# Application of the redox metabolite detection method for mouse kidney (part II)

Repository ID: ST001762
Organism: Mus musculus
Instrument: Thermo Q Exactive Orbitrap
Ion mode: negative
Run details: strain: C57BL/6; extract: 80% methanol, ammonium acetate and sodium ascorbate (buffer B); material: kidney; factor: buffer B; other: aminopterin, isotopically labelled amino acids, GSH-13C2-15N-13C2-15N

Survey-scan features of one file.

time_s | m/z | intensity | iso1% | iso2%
8 | 121.029 | 5.9e5 | - | -
9 | 100.986 | 8.8e5 | - | -
9 | 135.971 | 5.7e5 | - | -
14 | 135.945 | 6.0e5 | - | -
15 | 94.981 | 7.2e6 | - | -
15 | 91.022 | 7.7e5 | - | -
20 | 91.022 | 7.7e5 | - | -
21 | 100.986 | 9.3e5 | - | -
21 | 135.971 | 5.5e5 | - | -
27 | 100.986 | 9.2e5 | - | -
41 | 172.958 | 4.9e5 | - | -
42 | 94.981 | 7.2e6 | - | -
42 | 100.986 | 9.1e5 | - | -
42 | 121.029 | 5.7e5 | - | -
42 | 76.970 | 4.7e5 | - | -
45 | 116.928 | 8.2e5 | - | -
48 | 100.986 | 9.4e5 | - | -
48 | 91.022 | 8.1e5 | 3 | -
48 | 135.971 | 6.3e5 | - | -
50 | 94.981 | 7.6e6 | - | -
50 | 115.076 | 6.3e5 | - | -
53 | 121.029 | 6.4e5 | - | -
56 | 76.970 | 5.2e5 | - | -
57 | 91.022 | 7.8e5 | - | -
57 | 135.971 | 6.1e5 | - | -
66 | 94.981 | 7.5e6 | - | -
69 | 76.970 | 4.9e5 | - | -
72 | 121.029 | 5.5e5 | - | -
80 | 91.022 | 8.0e5 | - | -
86 | 94.981 | 7.6e6 | - | -
89 | 76.970 | 5.8e5 | - | -
90 | 135.971 | 6.2e5 | - | -
92 | 100.986 | 1.0e6 | - | -
93 | 91.022 | 8.7e5 | - | -
95 | 94.981 | 7.6e6 | - | -
99 | 135.971 | 5.7e5 | - | -
101 | 100.986 | 9.5e5 | - | -
104 | 592.364 | 5.4e5 | 77 | -
105 | 810.532 | 8.6e6 | 52 | 14
105 | 747.520 | 5.1e6 | 47 | 14
105 | 834.532 | 2.8e6 | 50 | 24
105 | 909.554 | 2.1e6 | 51 | 22
105 | 465.304 | 1.6e6 | 34 | 5
105 | 865.507 | 1.4e6 | 66 | 26
105 | 773.538 | 1.3e6 | 55 | -
105 | 416.761 | 1.0e6 | 47 | -
105 | 776.503 | 7.4e5 | 54 | -
105 | 778.519 | 5.3e5 | 38 | -
105 | 817.505 | 5.2e5 | 50 | -
105 | 461.249 | 5.1e5 | 39 | -
105 | 745.505 | 5.0e5 | - | -
105 | 390.745 | 4.6e5 | 58 | -
106 | 404.761 | 2.7e6 | 51 | -
107 | 885.554 | 7.0e6 | 52 | 27
107 | 782.502 | 1.8e6 | 59 | 15
107 | 806.501 | 1.2e6 | 45 | -
107 | 857.523 | 1.1e6 | 51 | -
107 | 772.532 | 1.0e6 | - | -
107 | 881.523 | 1.0e6 | 55 | -
107 | 746.515 | 9.6e5 | - | -
107 | 808.516 | 7.7e5 | 60 | -
107 | 786.536 | 7.5e5 | 51 | 93
107 | 883.537 | 7.1e5 | 56 | -
107 | 790.543 | 5.9e5 | - | -
107 | 770.516 | 5.0e5 | - | -
107 | 861.555 | 4.8e5 | 50 | -
108 | 765.531 | 7.3e5 | - | -
109 | 339.200 | 6.6e5 | - | -
111 | 283.264 | 1.0e7 | 17 | 2
111 | 327.233 | 8.3e6 | 22 | 3
111 | 866.560 | 5.4e6 | 52 | 26
111 | 298.943 | 4.3e6 | 5 | 4
111 | 852.581 | 4.1e6 | 57 | 18
111 | 766.544 | 2.6e6 | 49 | 15
111 | 265.148 | 1.9e6 | 12 | 5
111 | 764.528 | 1.7e6 | - | -
111 | 311.168 | 1.7e6 | 18 | 5
111 | 738.510 | 1.6e6 | 46 | 19
111 | 325.184 | 1.5e6 | 28 | -
111 | 762.512 | 1.5e6 | 45 | -
111 | 722.515 | 1.0e6 | 41 | 14
111 | 534.489 | 9.5e5 | - | -
111 | 329.248 | 9.1e5 | 24 | -
111 | 870.591 | 7.7e5 | 50 | -
111 | 894.590 | 7.4e5 | - | -
111 | 536.504 | 7.3e5 | 50 | -
111 | 297.153 | 6.3e5 | - | -
111 | 878.596 | 5.0e5 | 41 | -
112 | 281.248 | 9.8e6 | 20 | 2
112 | 842.560 | 2.2e6 | 46 | -
112 | 818.559 | 1.4e6 | 55 | -
112 | 820.574 | 1.1e6 | 42 | -
112 | 305.248 | 8.4e5 | 21 | -
113 | 303.233 | 6.6e6 | 22 | 3
113 | 279.233 | 6.6e6 | 21 | -
113 | 267.233 | 4.4e5 | - | -
114 | 255.233 | 2.7e7 | 17 | 1
114 | 94.981 | 8.3e6 | - | -
114 | 253.217 | 3.0e6 | 15 | 5
114 | 269.248 | 5.0e5 | 16 | -
114 | 277.217 | 4.8e5 | 24 | -
115 | 241.217 | 9.0e5 | 17 | -
115 | 301.217 | 5.0e5 | - | -
115 | 227.201 | 1.8e6 | 15 | -
115 | 794.559 | 9.7e5 | 52 | -
115 | 846.592 | 5.8e5 | - | -
117 | 374.245 | 3.1e6 | 25 | 3
117 | 761.550 | 5.1e5 | 54 | -
118 | 237.186 | 7.2e5 | - | -
120 | 100.986 | 7.5e5 | - | -
120 | 619.291 | 5.0e5 | 33 | -
121 | 763.565 | 1.4e6 | - | -
121 | 91.022 | 9.2e5 | - | -
123 | 599.320 | 1.1e6 | - | -
124 | 524.278 | 1.0e6 | - | -
124 | 585.361 | 9.2e5 | - | -
124 | 185.155 | 5.1e5 | - | -
124 | 500.278 | 4.7e5 | 32 | -
126 | 157.123 | 4.0e6 | 9 | -
126 | 201.023 | 2.1e6 | 8 | -
126 | 230.997 | 1.8e6 | 8 | 5
126 | 169.123 | 4.4e5 | - | -
127 | 584.357 | 3.1e6 | - | -
127 | 409.236 | 1.1e6 | - | -
127 | 582.342 | 9.5e5 | 32 | -
127 | 321.044 | 9.1e5 | 14 | -
127 | 764.568 | 6.3e5 | - | -
127 | 480.310 | 6.1e5 | - | -
128 | 580.326 | 1.1e6 | 32 | -
128 | 452.278 | 5.0e5 | 27 | 2
128 | 171.139 | 8.7e6 | 10 | -
128 | 94.981 | 8.4e6 | - | -
128 | 165.041 | 6.0e5 | - | -
130 | 556.326 | 7.4e6 | 29 | 6
131 | 143.108 | 3.6e6 | 9 | -
136 | 94.981 | 8.6e6 | - | -
137 | 129.092 | 1.2e6 | 6 | -
140 | 215.020 | 3.1e6 | 8 | -
140 | 91.022 | 8.2e5 | - | -
141 | 228.015 | 8.4e5 | 9 | -
142 | 121.029 | 6.3e5 | - | -
142 | 228.051 | 5.3e5 | 12 | -
143 | 115.076 | 1.0e6 | - | -
143 | 216.051 | 8.3e5 | 9 | -
143 | 207.012 | 7.7e5 | 10 | -
143 | 257.176 | 6.4e5 | 17 | -
143 | 216.124 | 4.6e5 | - | -
146 | 172.098 | 5.5e6 | 9 | -
147 | 414.096 | 6.8e6 | 18 | 32
147 | 428.112 | 1.1e6 | 20 | 30
147 | 309.101 | 9.5e5 | 12 | 6
147 | 344.035 | 4.8e5 | 28 | -
148 | 254.698 | 1.8e6 | 29 | -
148 | 201.040 | 1.6e6 | 8 | -
148 | 240.051 | 1.2e6 | 9 | -
148 | 204.066 | 1.0e6 | - | -
148 | 170.082 | 7.8e5 | - | -
149 | 172.991 | 1.0e6 | - | -
152 | 172.991 | 1.5e6 | 7 | 5
153 | 94.981 | 7.8e6 | - | -
153 | 100.986 | 9.0e5 | - | -
153 | 222.026 | 5.5e5 | - | -
159 | 185.009 | 6.7e6 | 8 | 1
159 | 275.041 | 5.2e5 | 16 | -
161 | 192.067 | 7.9e5 | 11 | -
164 | 101.024 | 1.6e6 | 6 | -
165 | 256.046 | 9.8e5 | 11 | -
165 | 205.035 | 7.2e5 | 9 | -
167 | 158.082 | 5.1e5 | - | -
168 | 91.022 | 9.8e5 | - | -
173 | 428.112 | 9.9e5 | 21 | 30
173 | 233.030 | 5.3e5 | - | -
173 | 188.986 | 5.0e5 | - | -
174 | 100.986 | 1.0e6 | - | -
174 | 98.001 | 5.9e5 | - | -
179 | 121.029 | 2.1e6 | 9 | -
180 | 157.014 | 4.0e7 | 7 | 1
180 | 178.051 | 1.6e6 | - | -
182 | 94.981 | 9.0e6 | - | -
183 | 105.019 | 7.5e5 | - | -
183 | 319.140 | 7.4e5 | - | -
188 | 174.041 | 1.5e6 | 8 | -
188 | 129.019 | 6.8e5 | - | -
188 | 117.056 | 6.6e5 | - | -
188 | 166.054 | 5.2e5 | - | -
189 | 158.009 | 6.6e5 | 8 | -
189 | 111.009 | 5.0e5 | - | -
192 | 215.020 | 5.0e6 | 9 | 2
192 | 152.983 | 8.1e5 | 11 | -
192 | 259.046 | 5.1e5 | - | -
193 | 121.041 | 2.0e6 | - | -
193 | 146.028 | 4.9e5 | - | -
195 | 187.025 | 1.2e7 | 8 | 1
195 | 100.986 | 1.1e6 | - | -
195 | 111.009 | 6.3e5 | - | -
195 | 135.971 | 6.0e5 | - | -
196 | 144.067 | 1.5e6 | 6 | -
201 | 404.193 | 4.9e5 | 20 | -
202 | 134.047 | 4.5e5 | 9 | -
204 | 183.066 | 1.2e6 | 10 | -
204 | 89.024 | 8.0e5 | - | -
204 | 188.020 | 7.3e5 | 8 | -
205 | 212.020 | 5.8e5 | 9 | -
207 | 87.045 | 5.8e5 | - | -
210 | 161.009 | 8.3e5 | - | -
213 | 117.019 | 1.1e6 | - | -
216 | 89.024 | 1.4e6 | - | -
216 | 161.009 | 1.1e6 | - | -
216 | 185.000 | 7.7e5 | - | -
216 | 135.030 | 5.2e5 | - | -
217 | 145.051 | 4.7e5 | - | -
220 | 185.009 | 1.2e8 | 8 | 1
220 | 100.986 | 1.1e6 | - | -
220 | 371.026 | 5.3e5 | - | -
222 | 124.988 | 1.4e6 | - | -
222 | 152.983 | 1.2e6 | - | -
222 | 393.008 | 5.7e5 | 23 | 7
225 | 94.981 | 9.3e6 | - | -
225 | 91.022 | 8.2e5 | - | -
226 | 143.108 | 1.3e6 | - | -
226 | 76.970 | 7.3e5 | - | -
228 | 75.009 | 4.9e6 | - | -
229 | 127.004 | 5.7e5 | - | -
231 | 220.046 | 4.9e5 | 12 | -
232 | 75.009 | 1.3e7 | - | -
232 | 134.047 | 1.8e6 | - | -
232 | 143.108 | 1.1e6 | - | -
232 | 212.002 | 8.0e5 | - | -
234 | 94.981 | 9.7e6 | - | -
235 | 111.020 | 2.8e6 | - | -
235 | 87.009 | 5.6e5 | - | -
237 | 75.009 | 2.3e7 | - | -
237 | 175.025 | 3.1e6 | 8 | -
237 | 132.012 | 1.2e6 | - | -
237 | 91.022 | 8.0e5 | - | -
238 | 134.047 | 5.4e6 | - | -
240 | 103.040 | 9.7e5 | - | -
240 | 156.030 | 7.5e5 | - | -
243 | 75.009 | 2.6e7 | - | -
244 | 75.009 | 2.7e7 | 2 | 1
244 | 103.004 | 1.3e7 | 4 | 1
244 | 189.034 | 7.4e6 | 6 | 5
244 | 89.024 | 1.2e6 | - | -
246 | 135.971 | 7.3e5 | - | -
247 | 155.046 | 1.4e6 | 7 | -
249 | 266.089 | 7.6e5 | - | -
250 | 134.047 | 9.8e6 | 5 | -
250 | 89.024 | 2.0e6 | - | -
250 | 329.085 | 6.6e5 | - | -
251 | 132.012 | 4.3e6 | - | -
251 | 133.014 | 8.1e5 | - | -
253 | 100.986 | 1.0e6 | - | -
254 | 89.024 | 2.2e6 | 4 | -
254 | 72.993 | 9.0e5 | - | -
256 | 143.108 | 1.2e6 | - | -
256 | 95.980 | 5.6e5 | - | -
257 | 218.103 | 2.2e6 | 11 | -
257 | 117.019 | 9.6e5 | 6 | -
257 | 91.022 | 8.3e5 | - | -
257 | 221.030 | 6.7e5 | - | -
257 | 71.014 | 5.0e5 | - | -
259 | 103.004 | 1.1e6 | - | -
263 | 94.981 | 9.8e6 | - | -
266 | 100.986 | 1.2e6 | - | -
271 | 94.981 | 9.8e6 | - | -
272 | 95.980 | 5.4e5 | - | -
272 | 135.945 | 4.5e5 | - | -
274 | 129.019 | 4.7e5 | - | -
275 | 94.981 | 1.0e7 | - | -
275 | 261.055 | 1.2e6 | - | -
275 | 91.022 | 8.1e5 | - | -
275 | 76.970 | 7.2e5 | - | -
275 | 115.076 | 7.0e5 | - | -
275 | 145.051 | 4.8e5 | 9 | -
275 | 173.009 | 4.7e5 | 9 | -
277 | 111.020 | 1.3e6 | - | -
277 | 100.986 | 1.1e6 | - | -
277 | 166.018 | 4.9e5 | - | -
277 | 215.067 | 4.6e5 | - | -
281 | 204.034 | 1.2e6 | - | -
281 | 135.971 | 6.7e5 | - | -
286 | 115.004 | 7.1e5 | - | -
286 | 186.041 | 6.2e5 | 9 | -
287 | 202.036 | 7.3e5 | - | -
289 | 94.981 | 9.6e6 | - | -
293 | 89.024 | 4.5e6 | - | -
293 | 103.040 | 1.7e6 | - | -
295 | 111.020 | 1.0e7 | 6 | -
295 | 164.072 | 2.4e6 | 12 | -
295 | 174.099 | 1.2e6 | - | -
295 | 265.044 | 8.5e5 | 11 | -
295 | 91.022 | 8.3e5 | - | -
295 | 135.971 | 7.2e5 | - | -
296 | 306.058 | 3.0e6 | 10 | 2
296 | 243.062 | 1.2e6 | - | -
299 | 94.981 | 1.0e7 | - | -
299 | 76.970 | 7.0e5 | - | -
301 | 100.986 | 1.2e6 | - | -
302 | 444.090 | 1.9e6 | 20 | -
304 | 89.024 | 5.9e7 | - | -
307 | 199.038 | 5.6e5 | - | -
308 | 89.024 | 9.0e7 | - | -
313 | 200.020 | 1.2e7 | 8 | 1
313 | 124.004 | 6.6e5 | - | -
314 | 89.024 | 1.0e8 | - | -
314 | 156.030 | 2.3e6 | 8 | -
314 | 187.042 | 2.1e6 | 9 | -
314 | 157.013 | 1.5e6 | 7 | -
314 | 186.046 | 4.6e5 | - | -
316 | 135.031 | 1.1e7 | 6 | -
316 | 94.981 | 9.8e6 | - | -
316 | 293.052 | 7.5e5 | 14 | -
316 | 115.076 | 6.8e5 | - | -
316 | 91.029 | 6.6e5 | - | -
316 | 166.054 | 6.4e5 | - | -
316 | 197.006 | 4.5e5 | - | -
317 | 90.028 | 3.6e6 | - | -
317 | 89.022 | 6.5e5 | - | -
320 | 342.567 | 8.0e5 | - | -
320 | 220.009 | 4.5e5 | 10 | -
323 | 89.025 | 5.3e7 | - | -
326 | 130.087 | 2.5e6 | - | -
330 | 128.035 | 8.1e5 | - | -
333 | 193.072 | 8.2e6 | 7 | -
335 | 130.087 | 3.8e6 | 7 | -
335 | 143.108 | 1.1e6 | - | -
336 | 137.104 | 8.1e5 | - | -
336 | 253.093 | 7.9e5 | 14 | -
342 | 94.981 | 7.3e6 | - | -
342 | 100.986 | 9.6e5 | - | -
344 | 129.019 | 6.1e5 | - | -
348 | 94.981 | 8.3e6 | - | -
348 | 160.062 | 9.7e5 | 7 | -
348 | 119.035 | 5.3e5 | - | -
350 | 128.035 | 1.2e7 | 6 | 1
353 | 76.970 | 6.4e5 | - | -
354 | 289.055 | 7.5e5 | 12 | -
354 | 320.062 | 6.4e5 | 16 | -
354 | 135.031 | 1.1e7 | 5 | -
354 | 267.073 | 1.0e7 | 11 | 26
357 | 91.022 | 7.9e5 | - | -
359 | 94.981 | 9.1e6 | - | -
359 | 357.089 | 1.6e6 | 12 | 4
359 | 95.980 | 4.6e5 | - | -
360 | 116.072 | 1.9e6 | - | -
360 | 100.986 | 1.0e6 | - | -
360 | 154.999 | 8.5e5 | - | -
362 | 89.024 | 1.2e6 | - | -
362 | 201.113 | 4.7e5 | - | -
363 | 143.108 | 1.2e6 | - | -
365 | 124.988 | 4.8e5 | - | -
366 | 127.004 | 1.3e6 | 6 | -
366 | 129.019 | 1.2e6 | 6 | -
368 | 178.072 | 1.7e6 | 7 | -
368 | 89.024 | 1.1e6 | - | -
368 | 148.044 | 7.5e5 | - | -
370 | 254.015 | 7.2e5 | - | -
370 | 154.058 | 5.1e5 | - | -
370 | 187.072 | 5.0e5 | - | -
372 | 124.991 | 1.1e6 | - | -
375 | 187.025 | 4.8e7 | 8 | 1
375 | 154.999 | 3.7e6 | 7 | -
375 | 379.052 | 1.7e6 | 14 | -
375 | 203.083 | 1.0e6 | 11 | -
375 | 159.030 | 8.3e5 | - | -
375 | 186.017 | 8.0e5 | - | -
375 | 76.970 | 6.9e5 | - | -
376 | 94.981 | 9.3e6 | - | -
376 | 169.014 | 1.6e6 | - | -
376 | 375.057 | 1.4e6 | 15 | 4
378 | 148.986 | 4.9e5 | - | -
381 | 143.108 | 1.1e6 | - | -
382 | 95.980 | 5.1e5 | - | -
385 | 89.024 | 9.6e5 | - | -
387 | 94.981 | 8.5e6 | - | -
391 | 185.022 | 2.9e6 | - | -
393 | 91.022 | 7.1e5 | - | -
394 | 100.986 | 1.0e6 | - | -
397 | 75.009 | 2.2e6 | - | -
399 | 91.022 | 7.4e5 | - | -
400 | 94.981 | 7.9e6 | - | -
400 | 191.020 | 1.1e6 | - | -
402 | 100.986 | 1.2e6 | - | -
403 | 163.061 | 1.2e6 | - | -
405 | 135.971 | 5.5e5 | - | -
408 | 151.026 | 1.5e7 | 6 | -
408 | 243.062 | 5.3e5 | - | -
409 | 91.022 | 7.1e5 | - | -
409 | 173.008 | 4.7e5 | 6 | -
412 | 116.072 | 5.2e5 | - | -
415 | 94.981 | 8.2e6 | - | -
415 | 152.996 | 2.4e6 | 3 | -
415 | 143.108 | 9.3e5 | - | -
417 | 76.970 | 6.0e5 | - | -
426 | 116.072 | 1.4e6 | - | -
426 | 172.958 | 1.4e6 | - | -
429 | 94.981 | 8.1e6 | - | -
430 | 105.019 | 1.6e7 | - | -
432 | 143.108 | 1.0e6 | - | -
433 | 391.572 | 1.2e6 | 34 | -
